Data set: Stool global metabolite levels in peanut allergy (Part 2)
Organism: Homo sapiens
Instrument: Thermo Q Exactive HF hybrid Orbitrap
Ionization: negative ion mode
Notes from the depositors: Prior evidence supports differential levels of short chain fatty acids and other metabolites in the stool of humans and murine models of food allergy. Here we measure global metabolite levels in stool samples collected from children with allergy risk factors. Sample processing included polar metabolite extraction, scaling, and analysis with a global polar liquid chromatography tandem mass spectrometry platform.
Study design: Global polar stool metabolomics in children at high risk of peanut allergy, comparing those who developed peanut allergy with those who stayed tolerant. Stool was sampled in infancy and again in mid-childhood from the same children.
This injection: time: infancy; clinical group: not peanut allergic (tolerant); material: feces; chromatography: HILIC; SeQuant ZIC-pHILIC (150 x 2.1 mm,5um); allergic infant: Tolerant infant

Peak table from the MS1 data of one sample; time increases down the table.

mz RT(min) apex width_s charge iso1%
199.0759 9.20 3.1e4 17 - -
307.0842 9.20 3.0e4 11 - -
173.0562 9.23 1.6e5 14 - -
155.0014 9.23 6.9e4 11 - -
268.1052 9.23 5.4e4 18 - -
226.9618 9.23 4.7e4 16 - -
227.0860 9.23 4.6e4 8 - -
128.0345 9.23 4.2e4 19 - -
254.0747 9.23 3.8e4 13 - -
212.0408 9.23 3.5e4 9 - -
116.0485 9.23 3.4e4 16 - -
131.0342 9.23 3.2e4 26 - -
88.0393 9.25 1.7e5 19 - -
131.0454 9.25 6.7e4 12 - -
258.1822 9.25 6.3e4 28 - -
249.0051 9.25 3.1e4 16 - -
165.0916 9.27 9.8e4 17 - -
237.0878 9.27 5.6e4 19 - -
89.0078 9.27 3.3e4 20 - -
370.1355 9.29 7.8e4 13 - -
149.0771 9.29 6.9e4 8 - -
87.0076 9.29 6.1e4 69 - -
123.7231 9.29 5.8e4 13 - -
216.0984 9.29 5.3e4 8 - -
227.0841 9.29 4.6e4 20 - -
385.1866 9.29 4.1e4 17 - -
145.0613 9.29 3.1e4 8 - -
209.0816 9.31 3.7e4 20 - -
201.0877 9.31 3.3e4 23 - -
373.1865 9.33 1.1e5 14 1 20
115.0391 9.33 3.8e4 15 - -
96.9751 9.33 3.5e4 19 - -
129.0605 9.33 2.8e4 11 - -
186.0892 9.35 9.1e4 12 - -
192.0892 9.35 4.1e4 12 - -
128.0344 9.35 3.9e4 18 - -
175.0243 9.35 3.2e4 14 - -
172.9573 9.35 3.2e4 22 - -
131.0455 9.35 3.1e4 7 - -
182.9513 9.37 6.3e4 8 - -
94.9631 9.37 4.4e4 37 - -
89.0083 9.37 3.5e4 30 - -
144.1022 9.37 3.4e4 7 - -
255.0873 9.40 9.4e4 24 - -
117.0185 9.40 6.4e4 48 - -
122.9668 9.40 5.9e4 9 - -
103.9979 9.40 5.7e4 33 - -
201.1241 9.40 5.2e4 17 - -
129.0549 9.40 4.5e4 25 - -
409.0991 9.40 3.0e4 32 - -
216.0987 9.42 8.7e4 15 - -
92.0205 9.42 4.8e4 27 - -
135.0445 9.42 4.8e4 21 - -
174.9855 9.42 3.4e4 106 - -
143.0343 9.44 6.1e4 43 - -
209.0663 9.46 5.5e4 17 - -
297.0829 9.46 4.8e4 15 - -
96.9763 9.46 4.4e4 23 - -
400.1464 9.46 3.4e4 15 - -
144.1026 9.46 3.4e4 10 - -
114.9355 9.46 3.2e4 22 - -
174.9678 9.46 3.2e4 22 - -
105.9351 9.46 3.2e4 19 - -
203.0921 9.49 1.2e5 13 - -
123.9012 9.49 5.2e4 15 - -
122.9667 9.49 4.1e4 9 - -
187.1082 9.49 4.0e4 22 - -
183.0409 9.52 7.5e4 10 - -
103.9980 9.52 5.2e4 23 - -
389.0656 9.52 3.0e4 18 - -
205.0825 9.54 6.3e4 24 - -
94.9961 9.54 4.6e4 32 - -
406.1021 9.54 4.4e4 20 - -
154.0139 9.54 3.9e4 13 - -
131.0705 9.54 3.5e4 17 - -
134.9604 9.54 2.8e4 40 - -
93.0178 9.54 2.8e4 16 - -
373.1729 9.54 2.8e4 20 - -
91.0366 9.54 2.8e4 41 - -
221.0663 9.56 1.1e5 15 - -
212.0754 9.56 5.1e4 14 - -
115.0391 9.56 4.5e4 22 - -
246.1095 9.56 4.0e4 20 - -
129.0913 9.56 3.0e4 18 - -
259.0936 9.56 2.9e4 10 - -
135.0013 9.58 3.3e4 7 - -
111.0191 9.58 3.2e4 17 - -
115.0755 9.61 1.5e5 32 - -
202.0481 9.61 1.2e5 16 1 11
189.0899 9.61 4.4e4 12 - -
143.0707 9.61 3.8e4 29 - -
93.0003 9.61 3.6e4 19 - -
128.0345 9.61 3.2e4 12 - -
216.1237 9.63 4.6e4 13 - -
100.0394 9.63 3.9e4 36 - -
154.0139 9.63 3.9e4 10 - -
144.0296 9.63 3.1e4 12 - -
298.0793 9.63 3.0e4 18 - -
211.0608 9.65 1.2e5 15 1 10
102.0551 9.65 4.0e4 54 - -
92.0206 9.67 5.0e4 47 - -
341.0546 9.67 4.5e4 17 - -
101.0234 9.69 8.9e4 15 - -
501.1463 9.69 6.9e4 33 1 27
245.1141 9.69 5.2e4 61 - -
115.0392 9.69 5.1e4 31 - -
262.0390 9.69 5.0e4 12 - -
188.9388 9.69 4.2e4 44 - -
253.0929 9.69 4.0e4 19 - -
134.9605 9.69 3.3e4 14 - -
396.1510 9.69 3.1e4 14 - -
338.0885 9.69 3.0e4 17 - -
175.0197 9.69 2.9e4 9 - -
404.0866 9.71 1.5e5 27 1 14
86.0362 9.71 9.2e4 12 - -
159.0659 9.71 4.5e4 18 - -
147.0405 9.71 4.4e4 12 - -
215.0671 9.71 3.9e4 13 - -
286.1884 9.71 3.0e4 22 - -
212.0560 9.71 2.8e4 14 - -
166.9568 9.73 6.7e4 77 - -
220.0823 9.73 4.6e4 21 - -
111.0192 9.73 4.1e4 21 - -
331.0799 9.73 3.4e4 17 - -
242.0781 9.73 3.4e4 13 - -
74.9923 9.73 3.0e4 35 - -
393.0940 9.76 6.7e4 16 - -
384.1508 9.76 4.4e4 12 - -
316.1513 9.76 3.8e4 48 - -
256.0590 9.76 3.1e4 10 - -
119.0341 9.78 9.7e4 20 - -
122.9668 9.78 5.3e4 17 - -
247.5474 9.78 5.1e4 35 - -
145.0498 9.78 4.3e4 14 - -
94.9632 9.78 3.9e4 6 - -
165.0189 9.78 3.0e4 29 - -
261.0106 9.80 1.1e5 12 - -
195.0505 9.80 7.3e4 15 - -
159.0294 9.80 5.9e4 21 - -
100.0394 9.80 5.5e4 19 - -
96.9763 9.80 4.8e4 20 - -
156.9425 9.80 3.9e4 58 - -
187.1086 9.80 3.2e4 9 - -
114.9355 9.80 3.2e4 20 - -
444.1359 9.82 8.9e4 11 1 18
258.1822 9.82 4.7e4 19 - -
359.1711 9.82 3.9e4 16 - -
93.0002 9.82 3.3e4 15 - -
129.0913 9.82 3.0e4 8 - -
101.0234 9.84 1.4e5 24 - -
292.1038 9.84 7.4e4 13 - -
76.9689 9.84 5.0e4 60 - -
489.1458 9.84 3.9e4 9 - -
245.0275 9.84 3.6e4 14 - -
145.0501 9.84 3.5e4 21 - -
187.0218 9.84 3.3e4 12 - -
163.0243 9.86 5.6e4 29 - -
105.9350 9.86 4.4e4 24 - -
122.9667 9.86 3.9e4 6 - -
128.0345 9.86 3.4e4 8 - -
158.0453 9.86 3.2e4 7 - -
221.0453 9.89 5.5e4 15 - -
90.0266 9.89 4.1e4 61 - -
100.0395 9.89 3.6e4 14 - -
98.0237 9.89 3.5e4 51 - -
179.0813 9.89 3.5e4 19 - -
315.2034 9.89 3.0e4 26 - -
113.0235 9.89 2.8e4 28 - -
222.0981 9.92 9.0e4 12 - -
331.0882 9.92 7.5e4 10 - -
238.0466 9.92 5.0e4 14 - -
353.0701 9.92 4.6e4 11 - -
129.0549 9.92 4.3e4 28 - -
339.0739 9.92 3.7e4 11 - -
135.0444 9.92 3.7e4 20 - -
191.0556 9.94 1.9e5 18 1 7
91.0390 9.94 1.1e5 30 - -
367.1243 9.94 5.4e4 22 - -
103.9980 9.94 5.2e4 18 - -
277.0862 9.94 4.3e4 16 - -
74.9924 9.94 3.6e4 15 - -
227.0404 9.94 3.1e4 15 - -
245.0429 9.94 3.0e4 12 - -
312.0681 9.94 3.0e4 17 - -
220.1185 9.96 1.8e5 13 1 15
114.0551 9.96 1.6e5 16 - -
85.0284 9.96 1.5e5 15 - -
290.0857 9.96 1.5e5 15 1 12
201.0764 9.96 1.2e5 13 - -
327.1294 9.96 1.1e5 17 1 17
142.0503 9.96 6.8e4 22 - -
169.0110 9.96 5.6e4 16 - -
94.9626 9.96 5.0e4 15 - -
158.1181 9.96 4.8e4 12 - -
203.0921 9.96 3.8e4 16 - -
89.0080 9.96 3.8e4 26 - -
129.0913 9.96 3.7e4 25 - -
261.1339 9.96 3.5e4 12 - -
201.0876 9.96 3.3e4 13 - -
394.1833 9.98 3.4e4 9 - -
171.0654 9.98 3.0e4 17 - -
188.0560 10.00 7.1e4 13 - -
229.1303 10.00 4.9e4 16 - -
114.9355 10.00 3.0e4 9 - -
145.1058 10.00 2.9e4 8 - -
164.0383 10.03 7.1e4 10 2 29
382.1352 10.03 5.1e4 17 - -
232.0934 10.03 4.2e4 25 - -
249.0437 10.03 3.9e4 13 - -
125.8995 10.03 3.2e4 22 - -
125.8984 10.03 3.0e4 12 - -
548.1833 10.03 2.8e4 18 - -
165.0774 10.04 1.5e5 13 - -
123.9012 10.04 9.6e4 16 - -
117.0184 10.04 6.5e4 34 - -
93.0004 10.04 5.1e4 22 - -
188.0925 10.04 4.9e4 10 - -
94.9965 10.04 4.4e4 10 - -
202.0352 10.04 3.8e4 29 - -
89.0388 10.04 3.6e4 12 - -
128.0346 10.04 3.5e4 10 - -
400.1458 10.04 2.9e4 10 - -
202.0829 10.04 2.9e4 14 - -
115.0756 10.07 1.3e5 55 1 4
172.0609 10.07 1.2e5 13 - -
143.0455 10.07 1.2e5 16 - -
145.0612 10.07 1.2e5 13 - -
129.0549 10.07 4.1e4 15 - -
385.0921 10.07 3.1e4 14 - -
74.9926 10.07 3.0e4 18 - -
272.1728 10.07 2.9e4 15 - -
304.1034 10.09 4.7e4 17 - -
98.0238 10.09 4.1e4 12 - -
212.0672 10.11 5.2e4 10 - -
154.9979 10.11 4.9e4 18 - -
429.1250 10.11 4.3e4 24 1 23
93.0179 10.11 4.2e4 15 - -
140.9186 10.11 2.9e4 14 - -
78.9178 10.13 4.5e4 14 - -
96.9512 10.15 1.2e5 10 - -
244.0936 10.15 5.5e4 14 - -
273.1091 10.15 4.3e4 14 - -
98.9476 10.15 4.3e4 13 - -
80.9158 10.15 3.9e4 14 - -
142.9165 10.15 3.3e4 9 - -
111.0190 10.15 3.3e4 27 - -
397.0621 10.17 6.2e4 14 - -
80.9157 10.17 5.2e4 17 - -
179.0119 10.17 4.9e4 10 - -
345.1039 10.17 4.4e4 17 - -
134.8642 10.19 5.5e4 21 - -
154.9982 10.21 5.6e4 16 - -
331.0800 10.21 4.5e4 18 - -
157.0136 10.21 4.3e4 13 - -
151.0397 10.21 4.1e4 9 - -
143.0344 10.21 2.8e4 12 - -
201.8017 10.23 1.5e5 5 - -
132.8671 10.23 1.0e5 20 - -
255.8219 10.23 1.0e5 12 - -
102.0550 10.23 1.0e5 16 - -
164.8355 10.23 8.8e4 7 - -
92.9269 10.23 8.3e4 9 - -
418.1121 10.23 7.4e4 18 - -
193.8151 10.23 6.8e4 5 - -
95.9792 10.23 6.7e4 14 - -
98.9835 10.23 6.1e4 8 - -
118.9509 10.23 6.0e4 12 - -
216.0509 10.23 6.0e4 20 - -
325.1138 10.23 5.3e4 23 - -
94.9240 10.23 4.9e4 10 - -
179.8412 10.23 4.5e4 7 - -
103.9980 10.23 4.5e4 12 - -
94.9962 10.23 4.5e4 24 - -
97.9718 10.23 4.3e4 10 - -
135.0444 10.23 4.3e4 13 - -
89.0384 10.23 3.9e4 33 - -
177.8441 10.23 3.9e4 11 - -
158.0817 10.23 3.7e4 10 - -
244.0459 10.23 3.7e4 10 - -
207.0504 10.23 3.6e4 21 - -
246.0980 10.23 3.1e4 14 - -
231.0983 10.23 2.9e4 13 - -
117.0185 10.26 7.8e4 44 - -
74.9608 10.26 7.1e4 13 - -
217.0294 10.26 6.7e4 17 - -
101.0234 10.26 5.5e4 5 - -
177.0401 10.26 5.4e4 13 - -
361.0907 10.26 5.1e4 16 - -
216.0874 10.26 4.0e4 12 - -
128.0346 10.26 3.7e4 20 - -
168.8358 10.26 3.4e4 11 - -
136.8625 10.26 3.3e4 7 - -
214.0716 10.26 3.2e4 26 - -
236.0773 10.26 3.0e4 10 - -
96.9516 10.28 1.2e5 15 - -
170.8326 10.28 6.1e4 13 - -
229.0022 10.28 5.6e4 15 - -
98.9483 10.28 4.4e4 20 - -
115.0392 10.28 3.7e4 11 - -
244.1664 10.30 4.4e4 17 - -
148.0610 10.30 3.8e4 12 - -
230.0665 10.30 3.0e4 19 - -
215.0324 10.33 2.0e5 20 - -
201.1241 10.33 1.8e5 15 1 9
243.0178 10.33 1.5e5 25 - -
208.9341 10.33 1.1e5 16 - -
286.1157 10.33 1.1e5 13 - -
359.0750 10.33 1.1e5 17 1 14
197.0121 10.33 9.1e4 17 - -
257.8191 10.33 7.1e4 13 - -
166.0617 10.33 6.5e4 11 - -
148.0605 10.33 4.4e4 8 - -
210.9311 10.33 3.8e4 16 - -
211.0606 10.33 3.3e4 16 - -
180.9258 10.33 3.2e4 11 - -
275.0537 10.33 2.9e4 12 - -
123.9013 10.35 6.6e4 15 - -
90.0267 10.35 4.5e4 48 - -
94.9631 10.35 4.1e4 15 - -
143.0343 10.35 3.9e4 8 - -
89.0084 10.35 3.7e4 15 - -
219.0451 10.35 3.5e4 13 - -
122.0717 10.35 3.3e4 5 - -
259.8160 10.35 3.3e4 15 - -
280.1035 10.35 3.1e4 15 - -
129.0914 10.35 2.8e4 16 - -
94.0287 10.37 4.3e4 24 - -
217.0480 10.39 1.1e5 13 - -
122.9668 10.39 6.1e4 23 - -
189.0765 10.42 4.8e4 17 - -
246.0439 10.42 3.5e4 16 - -
96.9762 10.42 2.9e4 12 - -
93.0002 10.42 2.9e4 18 - -
338.1181 10.44 4.9e4 23 1 19
94.9625 10.46 4.4e4 12 - -
89.0079 10.46 3.6e4 13 - -
181.0713 10.48 1.4e5 13 1 6
175.0719 10.48 7.1e4 13 - -
87.0077 10.48 6.4e4 35 - -
213.0764 10.48 6.1e4 14 - -
76.9689 10.48 5.5e4 69 - -
253.0716 10.48 4.1e4 42 - -
114.0552 10.48 3.9e4 16 - -
248.9724 10.48 3.7e4 18 - -
98.0237 10.48 3.3e4 18 - -
219.0507 10.50 1.1e5 13 1 8
205.0877 10.50 1.0e5 9 - -
359.1710 10.50 6.9e4 14 1 18
193.0350 10.50 6.6e4 13 - -
203.0922 10.50 6.2e4 17 1 14
204.9806 10.50 5.0e4 10 - -
129.0551 10.50 4.2e4 18 - -
128.0346 10.50 3.8e4 36 - -
162.0766 10.50 3.8e4 17 - -
111.0191 10.50 3.1e4 10 - -
206.9962 10.50 3.1e4 23 - -
129.0914 10.50 3.1e4 8 - -
131.0707 10.50 3.0e4 17 - -
134.9605 10.50 3.0e4 24 - -
123.9012 10.52 8.9e4 30 - -
237.0434 10.52 4.9e4 14 - -
145.0500 10.52 3.6e4 18 - -
80.9640 10.52 3.1e4 30 - -
143.0343 10.55 1.0e5 31 - -
179.0984 10.55 3.4e4 9 - -
289.0565 10.55 2.9e4 17 - -
159.0657 10.57 1.0e5 17 - -
91.0389 10.57 8.9e4 16 - -
173.0086 10.57 6.3e4 13 - -
96.9764 10.57 5.2e4 35 - -
201.0375 10.59 3.8e4 15 - -
125.8995 10.59 3.6e4 18 - -
162.9597 10.59 3.4e4 30 - -
143.0707 10.61 4.8e4 54 - -
74.9926 10.61 3.2e4 33 - -
98.0237 10.61 3.2e4 19 - -
135.0444 10.61 3.1e4 13 - -
166.9568 10.63 9.0e4 40 - -
157.0137 10.63 8.8e4 14 - -
187.0606 10.63 8.3e4 15 - -
835.1988 10.63 8.3e4 25 - -
359.1193 10.63 6.1e4 15 - -
92.0206 10.63 4.4e4 34 - -
156.9426 10.63 4.1e4 38 - -
93.0177 10.63 3.5e4 5 - -
207.0508 10.63 3.2e4 21 - -
337.0776 10.65 1.4e5 21 1 12
91.0389 10.65 1.2e5 41 - -
277.7281 10.65 1.1e5 22 3 31
238.0718 10.65 7.4e4 17 - -
113.0236 10.65 4.6e4 17 - -
115.0392 10.67 4.4e4 18 - -
89.0385 10.67 4.2e4 42 - -
245.0665 10.67 3.7e4 28 - -
95.9791 10.70 8.7e4 44 - -
228.9316 10.70 3.6e4 28 - -
74.9924 10.70 3.3e4 12 - -
188.0559 10.72 9.6e4 17 1 4
188.9388 10.72 7.5e4 32 - -
300.0572 10.72 5.2e4 14 - -
